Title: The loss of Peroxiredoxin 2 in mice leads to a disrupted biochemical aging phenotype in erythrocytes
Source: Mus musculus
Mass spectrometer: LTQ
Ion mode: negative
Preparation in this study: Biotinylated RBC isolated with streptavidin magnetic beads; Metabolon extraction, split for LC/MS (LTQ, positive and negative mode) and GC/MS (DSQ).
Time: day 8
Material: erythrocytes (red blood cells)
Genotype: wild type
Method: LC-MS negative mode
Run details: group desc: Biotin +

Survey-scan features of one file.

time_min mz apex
5.32 372.8 8.0e4
5.32 106.3 4.1e4
5.32 389.0 1.9e4
5.33 324.3 5.0e4
5.33 241.3 4.5e4
5.33 134.2 1.7e4
5.33 489.5 1.6e4
5.33 239.3 4.5e4
5.33 512.8 1.6e4
5.34 254.4 1.4e7
5.34 509.3 4.3e5
5.34 508.4 3.8e5
5.34 300.2 2.5e5
5.34 421.3 8.5e4
5.34 468.1 4.2e4
5.34 467.3 2.8e4
5.34 321.3 2.8e4
5.34 315.1 2.2e4
5.34 187.2 1.7e4
5.35 253.5 4.5e6
5.35 252.5 8.2e5
5.35 251.5 1.5e5
5.35 299.3 1.5e5
5.35 507.3 1.1e5
5.35 482.1 5.0e4
5.35 506.3 4.5e4
5.35 249.4 3.8e4
5.35 298.4 3.5e4
5.35 355.1 3.2e4
5.35 250.5 3.1e4
5.35 481.1 2.6e4
5.35 189.3 1.9e4
5.35 227.2 1.8e6
5.35 291.3 1.9e5
5.35 352.8 1.4e5
5.35 272.6 3.6e4
5.35 483.1 2.8e4
5.35 273.2 1.7e4
5.36 516.8 2.4e4
5.36 397.3 2.2e4
